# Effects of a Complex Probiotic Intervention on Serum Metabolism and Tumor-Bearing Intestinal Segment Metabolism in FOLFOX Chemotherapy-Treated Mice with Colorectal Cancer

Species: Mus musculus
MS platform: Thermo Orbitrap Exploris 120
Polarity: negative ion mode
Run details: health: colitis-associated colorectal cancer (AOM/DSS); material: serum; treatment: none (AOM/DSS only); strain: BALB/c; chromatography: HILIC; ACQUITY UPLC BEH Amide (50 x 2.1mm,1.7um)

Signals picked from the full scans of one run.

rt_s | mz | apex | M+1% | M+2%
141 | 337.955 | 4.2e4 | - | -
141 | 315.974 | 4.2e4 | - | -
141 | 410.200 | 2.9e4 | - | -
141 | 387.201 | 2.7e4 | - | -
142 | 269.175 | 4.2e5 | 18 | -
142 | 277.073 | 3.6e5 | 8 | -
142 | 815.626 | 1.3e5 | - | -
142 | 267.159 | 9.9e4 | 17 | -
142 | 617.271 | 7.8e4 | - | -
142 | 223.170 | 7.0e4 | - | -
142 | 276.077 | 6.7e4 | - | -
142 | 555.153 | 5.4e4 | - | -
142 | 172.097 | 2.7e4 | - | -
142 | 308.000 | 2.7e4 | - | -
143 | 662.329 | 8.0e4 | - | -
143 | 686.329 | 4.7e4 | - | -
143 | 186.077 | 3.0e4 | - | -
144 | 530.278 | 5.3e4 | - | -
144 | 147.066 | 2.4e4 | - | -
144 | 257.175 | 3.1e5 | 14 | -
144 | 364.212 | 7.9e4 | - | -
144 | 295.154 | 5.5e4 | - | -
144 | 220.082 | 4.4e4 | - | -
145 | 283.077 | 1.9e6 | 9 | 2
145 | 141.016 | 1.5e6 | - | -
145 | 188.082 | 8.5e5 | 11 | -
145 | 256.058 | 5.5e5 | 8 | 30
145 | 251.078 | 7.7e4 | - | -
145 | 638.329 | 6.3e4 | - | -
145 | 280.103 | 2.7e4 | - | -
146 | 242.051 | 5.0e5 | 7 | -
146 | 136.863 | 9.1e4 | - | -
146 | 386.200 | 8.6e4 | - | -
146 | 262.013 | 4.8e4 | - | -
146 | 222.098 | 4.4e4 | - | -
146 | 315.070 | 4.2e4 | - | -
146 | 614.330 | 4.0e4 | - | -
146 | 224.803 | 3.5e4 | - | -
147 | 215.032 | 6.7e5 | 7 | 32
147 | 285.093 | 1.8e5 | - | -
147 | 525.033 | 1.3e5 | - | -
147 | 258.074 | 8.9e4 | - | -
147 | 236.078 | 6.6e4 | - | -
147 | 367.104 | 5.7e4 | - | -
147 | 144.102 | 4.8e4 | - | -
147 | 273.090 | 3.3e4 | - | -
147 | 643.287 | 5.4e5 | - | -
147 | 261.087 | 9.1e4 | 22 | -
147 | 228.062 | 3.5e4 | - | -
147 | 282.995 | 2.4e4 | - | -
148 | 130.051 | 5.9e5 | - | -
148 | 253.092 | 4.6e5 | 9 | -
148 | 622.305 | 2.7e5 | - | -
148 | 701.290 | 2.6e5 | - | -
148 | 704.264 | 2.5e5 | - | -
148 | 193.071 | 2.5e5 | - | -
148 | 384.184 | 1.5e5 | - | -
148 | 88.040 | 1.4e5 | - | -
148 | 229.007 | 6.9e4 | - | -
148 | 117.055 | 6.4e4 | - | -
148 | 229.048 | 4.8e4 | - | -
148 | 240.046 | 2.7e4 | - | -
148 | 213.185 | 2.7e4 | - | -
148 | 206.938 | 2.7e4 | - | -
149 | 599.319 | 3.7e5 | - | -
149 | 336.071 | 6.5e4 | - | -
149 | 249.097 | 6.0e4 | - | -
149 | 251.095 | 2.3e4 | - | -
149 | 429.081 | 1.4e5 | - | -
149 | 515.240 | 5.2e4 | - | -
149 | 261.007 | 4.9e4 | - | -
149 | 89.029 | 2.5e4 | - | -
150 | 244.896 | 4.4e4 | - | -
150 | 491.337 | 3.3e4 | - | -
151 | 571.287 | 1.6e5 | - | -
151 | 568.266 | 5.9e4 | - | -
152 | 267.993 | 1.7e5 | - | -
152 | 544.266 | 1.2e5 | 25 | -
152 | 359.150 | 5.8e4 | - | -
152 | 207.138 | 5.5e4 | - | -
152 | 228.204 | 2.5e4 | - | -
152 | 103.035 | 1.9e6 | - | -
152 | 701.290 | 8.9e5 | 38 | 9
152 | 704.264 | 5.5e5 | - | -
152 | 717.263 | 4.9e5 | - | -
152 | 803.309 | 4.5e5 | - | -
152 | 327.217 | 4.3e5 | 20 | -
152 | 123.902 | 4.3e5 | - | -
152 | 106.041 | 3.8e5 | - | -
152 | 112.985 | 3.7e5 | - | -
152 | 314.064 | 3.3e5 | - | -
152 | 181.000 | 3.1e5 | - | -
152 | 102.038 | 3.0e5 | - | -
152 | 132.867 | 3.0e5 | - | -
152 | 720.239 | 2.9e5 | - | -
152 | 73.029 | 2.7e5 | - | -
152 | 212.023 | 2.6e5 | - | -
152 | 139.026 | 2.4e5 | - | -
152 | 395.099 | 2.2e5 | - | -
152 | 134.865 | 2.1e5 | - | -
152 | 194.905 | 2.1e5 | - | -
152 | 140.010 | 2.0e5 | - | -
152 | 165.005 | 1.8e5 | - | -
152 | 248.092 | 1.8e5 | - | -
152 | 96.020 | 1.6e5 | - | -
152 | 283.067 | 1.5e5 | - | -
152 | 197.092 | 1.5e5 | - | -
152 | 316.061 | 1.2e5 | - | -
152 | 245.092 | 1.2e5 | - | -
152 | 272.070 | 1.2e5 | - | -
152 | 184.012 | 1.1e5 | - | -
152 | 160.040 | 1.1e5 | - | -
152 | 71.014 | 1.0e5 | - | -
152 | 197.807 | 1.0e5 | - | -
152 | 122.975 | 9.2e4 | - | -
152 | 195.810 | 8.7e4 | - | -
152 | 394.102 | 8.4e4 | - | -
152 | 97.004 | 8.3e4 | - | -
152 | 335.066 | 8.2e4 | - | -
152 | 401.181 | 8.2e4 | - | -
152 | 308.077 | 8.1e4 | - | -
152 | 425.124 | 7.9e4 | - | -
152 | 356.170 | 7.8e4 | - | -
152 | 205.028 | 7.6e4 | - | -
152 | 300.951 | 7.5e4 | - | -
152 | 170.833 | 7.5e4 | - | -
152 | 199.804 | 7.5e4 | - | -
152 | 163.840 | 7.0e4 | - | -
152 | 329.232 | 7.0e4 | - | -
152 | 89.028 | 6.9e4 | - | -
152 | 167.836 | 6.4e4 | - | -
152 | 127.897 | 6.3e4 | - | -
152 | 135.894 | 6.3e4 | - | -
152 | 224.067 | 6.0e4 | - | -
152 | 299.185 | 5.8e4 | - | -
152 | 206.045 | 5.4e4 | - | -
152 | 257.818 | 5.4e4 | - | -
152 | 90.009 | 5.3e4 | - | -
152 | 157.025 | 5.3e4 | - | -
152 | 126.905 | 5.1e4 | - | -
152 | 157.036 | 5.0e4 | - | -
152 | 275.070 | 4.9e4 | - | -
152 | 168.836 | 4.7e4 | - | -
152 | 193.036 | 4.3e4 | - | -
152 | 158.939 | 4.2e4 | - | -
152 | 158.020 | 4.0e4 | - | -
152 | 172.830 | 4.0e4 | - | -
152 | 82.954 | 3.6e4 | - | -
152 | 195.905 | 3.4e4 | - | -
152 | 251.128 | 3.3e4 | - | -
152 | 185.154 | 3.2e4 | - | -
152 | 185.118 | 3.2e4 | - | -
152 | 180.027 | 3.1e4 | - | -
152 | 260.088 | 3.0e4 | - | -
152 | 489.971 | 2.9e4 | - | -
152 | 236.952 | 2.6e4 | - | -
152 | 143.071 | 2.6e4 | - | -
152 | 164.035 | 2.4e4 | - | -
153 | 358.168 | 5.1e5 | 21 | -
153 | 75.008 | 3.5e5 | - | -
153 | 204.030 | 2.4e5 | - | -
153 | 155.001 | 1.9e5 | 11 | -
153 | 95.025 | 1.6e5 | - | -
153 | 205.123 | 1.2e5 | - | -
153 | 203.046 | 1.1e5 | - | -
153 | 145.014 | 1.0e5 | - | -
153 | 249.112 | 9.2e4 | - | -
153 | 172.029 | 8.0e4 | - | -
153 | 159.056 | 7.2e4 | - | -
153 | 112.988 | 5.3e4 | - | -
153 | 200.042 | 5.3e4 | - | -
153 | 297.170 | 5.3e4 | - | -
153 | 135.971 | 4.5e4 | - | -
153 | 389.020 | 4.3e4 | - | -
153 | 277.103 | 3.7e4 | - | -
153 | 437.290 | 3.7e4 | - | -
153 | 81.046 | 3.4e4 | - | -
153 | 167.061 | 2.7e4 | - | -
153 | 279.252 | 2.7e4 | - | -
153 | 193.025 | 2.6e4 | - | -
153 | 296.230 | 2.5e4 | - | -
153 | 118.014 | 2.5e4 | - | -
153 | 131.071 | 2.4e4 | - | -
154 | 341.083 | 1.0e6 | 12 | 3
154 | 109.040 | 8.1e5 | 6 | -
154 | 254.014 | 4.3e5 | - | -
154 | 215.082 | 3.7e5 | - | -
154 | 173.026 | 3.0e5 | - | -
154 | 159.010 | 6.9e4 | - | -
154 | 214.832 | 3.1e4 | - | -
154 | 325.088 | 7.1e5 | 11 | -
154 | 402.088 | 3.9e4 | - | -
154 | 224.004 | 2.5e4 | - | -
155 | 119.034 | 2.0e5 | - | -
155 | 316.087 | 1.7e5 | - | -
155 | 243.159 | 1.1e5 | - | -
155 | 593.271 | 7.2e4 | - | -
155 | 309.057 | 3.9e4 | - | -
155 | 352.212 | 3.7e4 | - | -
155 | 190.036 | 2.4e4 | - | -
155 | 203.029 | 2.3e4 | - | -
156 | 343.071 | 1.8e6 | 21 | -
156 | 571.287 | 1.0e6 | 26 | -
156 | 249.048 | 4.9e5 | 11 | -
156 | 322.060 | 2.1e5 | - | -
156 | 351.131 | 1.3e5 | - | -
156 | 146.045 | 1.1e5 | - | -
156 | 306.084 | 9.5e4 | - | -
156 | 262.048 | 9.2e4 | - | -
156 | 173.008 | 7.0e4 | - | -
156 | 340.032 | 6.1e4 | - | -
156 | 300.066 | 5.0e4 | - | -
156 | 204.063 | 4.6e4 | - | -
156 | 87.045 | 4.5e4 | - | -
156 | 313.113 | 3.5e4 | - | -
157 | 160.061 | 1.8e6 | 6 | -
157 | 330.166 | 8.4e5 | - | -
157 | 152.995 | 5.6e5 | - | -
157 | 228.083 | 4.2e5 | - | -
157 | 432.249 | 3.5e5 | - | -
157 | 246.074 | 3.3e5 | 13 | -
157 | 327.191 | 3.2e5 | - | -
157 | 356.153 | 1.9e5 | - | -
157 | 116.035 | 1.3e5 | - | -
157 | 342.118 | 1.1e5 | - | -
157 | 260.077 | 1.0e5 | - | -
157 | 225.108 | 7.3e4 | - | -
157 | 252.098 | 6.6e4 | - | -
157 | 198.089 | 6.2e4 | - | -
157 | 216.086 | 5.4e4 | - | -
157 | 451.089 | 5.3e4 | - | -
157 | 165.068 | 3.9e4 | - | -
157 | 385.160 | 1.8e6 | 18 | -
157 | 119.035 | 1.7e6 | 4 | -
157 | 179.055 | 1.4e6 | 7 | -
157 | 366.202 | 6.0e5 | 17 | -
157 | 103.040 | 5.8e5 | - | -
157 | 293.207 | 5.6e5 | - | -
157 | 307.083 | 4.0e5 | 11 | -
157 | 369.177 | 3.3e5 | - | -
157 | 214.108 | 2.6e5 | - | -
157 | 398.265 | 2.3e5 | - | -
157 | 278.087 | 2.3e5 | - | -
157 | 285.085 | 2.3e5 | - | -
157 | 340.124 | 2.1e5 | - | -
157 | 374.144 | 1.7e5 | - | -
157 | 299.097 | 1.6e5 | - | -
157 | 286.964 | 1.5e5 | - | -
157 | 288.060 | 1.5e5 | - | -
157 | 427.171 | 1.3e5 | - | -
157 | 288.962 | 1.2e5 | - | -
157 | 269.087 | 1.1e5 | - | -
157 | 220.082 | 1.1e5 | - | -
157 | 408.131 | 1.0e5 | - | -
157 | 236.104 | 1.0e5 | - | -
157 | 177.040 | 9.8e4 | - | -
157 | 173.048 | 9.7e4 | - | -
157 | 317.147 | 8.9e4 | - | -
157 | 175.097 | 8.7e4 | - | -
157 | 331.155 | 8.6e4 | - | -
157 | 244.082 | 8.1e4 | - | -
157 | 262.092 | 7.2e4 | - | -
157 | 156.066 | 6.3e4 | - | -
157 | 208.118 | 6.2e4 | - | -
157 | 304.033 | 5.1e4 | - | -
157 | 308.109 | 5.0e4 | - | -
157 | 159.029 | 3.9e4 | - | -
157 | 365.119 | 3.9e4 | - | -
157 | 455.219 | 3.1e4 | - | -
157 | 199.133 | 3.0e4 | - | -
157 | 99.021 | 2.7e4 | - | -
158 | 366.108 | 7.6e5 | - | -
158 | 252.062 | 4.5e5 | 13 | -
158 | 256.058 | 4.4e5 | - | -
158 | 212.090 | 3.8e5 | 9 | -
158 | 310.150 | 3.6e5 | - | -
158 | 288.075 | 3.0e5 | 12 | -
158 | 319.090 | 2.9e5 | - | -
158 | 460.184 | 2.8e5 | - | -
158 | 383.145 | 2.2e5 | - | -
158 | 364.281 | 2.2e5 | - | -
158 | 174.076 | 2.0e5 | - | -
158 | 99.008 | 1.6e5 | - | -
158 | 342.158 | 1.6e5 | - | -
158 | 272.098 | 1.5e5 | - | -
158 | 228.063 | 1.4e5 | - | -
158 | 112.040 | 1.2e5 | - | -
158 | 283.163 | 1.2e5 | - | -
158 | 296.226 | 1.1e5 | - | -
158 | 158.081 | 1.1e5 | - | -
158 | 71.014 | 1.1e5 | - | -
158 | 131.084 | 1.0e5 | - | -
158 | 351.176 | 1.0e5 | - | -
158 | 313.169 | 9.6e4 | - | -
158 | 241.038 | 8.3e4 | - | -
158 | 225.064 | 7.9e4 | - | -
158 | 301.058 | 7.8e4 | - | -
158 | 316.116 | 6.6e4 | - | -
158 | 642.090 | 6.1e4 | - | -
158 | 379.066 | 5.8e4 | - | -
158 | 154.062 | 5.3e4 | - | -
158 | 261.040 | 5.0e4 | - | -
158 | 204.079 | 4.9e4 | - | -
158 | 275.117 | 4.1e4 | - | -
158 | 280.103 | 4.0e4 | - | -
158 | 163.024 | 3.8e4 | - | -
158 | 213.016 | 3.7e4 | - | -
158 | 338.087 | 3.2e4 | - | -
158 | 165.019 | 3.0e4 | - | -
158 | 100.004 | 2.3e4 | - | -
159 | 215.032 | 1.3e6 | 7 | 31
159 | 165.033 | 2.0e5 | - | -
159 | 333.058 | 1.8e5 | - | -
159 | 159.041 | 1.7e5 | - | -
159 | 365.088 | 1.5e5 | - | -
159 | 291.094 | 9.2e4 | - | -
159 | 234.998 | 9.1e4 | - | -
159 | 439.192 | 8.9e4 | - | -
159 | 410.146 | 8.3e4 | - | -
159 | 154.036 | 8.2e4 | - | -
159 | 237.972 | 7.8e4 | - | -
159 | 481.234 | 7.3e4 | - | -
159 | 359.119 | 7.3e4 | - | -
159 | 363.068 | 6.8e4 | - | -
159 | 253.056 | 5.5e4 | - | -
159 | 217.061 | 4.9e4 | - | -
159 | 113.035 | 4.7e4 | - | -
159 | 306.048 | 4.6e4 | - | -
159 | 260.058 | 3.9e4 | - | -
159 | 364.092 | 3.8e4 | - | -
159 | 297.082 | 3.5e4 | - | -
159 | 163.006 | 3.2e4 | - | -
159 | 205.052 | 3.1e4 | - | -
159 | 105.019 | 2.9e4 | - | -
159 | 172.040 | 2.7e4 | - | -
159 | 199.010 | 2.6e4 | - | -
159 | 176.092 | 1.3e6 | 8 | -
159 | 188.082 | 4.7e5 | 13 | -
159 | 398.166 | 4.2e5 | 20 | -
159 | 283.029 | 4.1e5 | 10 | -
159 | 87.020 | 3.6e5 | - | -
159 | 117.019 | 3.2e5 | - | -
159 | 193.035 | 3.0e5 | - | -
159 | 190.069 | 2.8e5 | - | -
159 | 247.165 | 2.0e5 | - | -
159 | 277.073 | 2.0e5 | - | -
159 | 209.066 | 1.9e5 | - | -
159 | 102.056 | 1.8e5 | - | -
159 | 200.092 | 1.8e5 | - | -
159 | 191.019 | 1.7e5 | - | -
159 | 234.975 | 1.6e5 | - | -
159 | 150.022 | 1.3e5 | - | -
159 | 267.082 | 1.2e5 | - | -
159 | 185.012 | 1.1e5 | - | -
159 | 263.057 | 1.0e5 | - | -
159 | 282.032 | 1.0e5 | - | -
159 | 254.079 | 1.0e5 | - | -
159 | 281.013 | 7.9e4 | - | -
159 | 207.077 | 7.7e4 | - | -
159 | 325.076 | 5.7e4 | - | -
159 | 195.050 | 5.4e4 | - | -
159 | 276.077 | 4.4e4 | - | -
159 | 349.124 | 4.1e4 | - | -
159 | 302.106 | 3.4e4 | - | -
159 | 360.145 | 3.4e4 | - | -
159 | 123.020 | 3.3e4 | - | -
159 | 172.957 | 3.3e4 | - | -
159 | 469.099 | 3.2e4 | - | -
159 | 72.993 | 3.1e4 | - | -
159 | 321.080 | 3.1e4 | - | -
159 | 170.065 | 2.5e4 | - | -
159 | 235.083 | 2.4e4 | - | -
160 | 281.098 | 4.7e5 | 11 | -
160 | 128.071 | 2.1e5 | - | -
160 | 428.176 | 1.5e5 | - | -
160 | 322.076 | 1.4e5 | - | -
160 | 313.039 | 1.1e5 | - | -
160 | 303.080 | 1.0e5 | - | -
160 | 208.028 | 9.3e4 | - | -
160 | 406.151 | 7.5e4 | - | -
160 | 324.092 | 7.4e4 | - | -
160 | 142.998 | 7.0e4 | - | -
160 | 199.058 | 6.2e4 | - | -
160 | 473.238 | 5.7e4 | - | -
160 | 208.985 | 4.7e4 | - | -
160 | 186.077 | 3.8e4 | - | -
160 | 210.016 | 3.7e4 | - | -
160 | 236.991 | 3.5e4 | - | -
160 | 207.050 | 2.9e4 | - | -
161 | 397.114 | 4.5e5 | 18 | -
161 | 635.282 | 3.3e5 | - | -
161 | 457.235 | 2.8e5 | 26 | -
161 | 336.134 | 1.4e5 | - | -
161 | 396.118 | 1.3e5 | - | -
161 | 251.078 | 9.1e4 | - | -
161 | 337.094 | 5.3e4 | - | -
161 | 245.043 | 3.4e5 | 9 | 36
161 | 146.045 | 2.1e5 | - | -
161 | 219.977 | 9.3e4 | - | -
161 | 303.071 | 8.3e4 | - | -
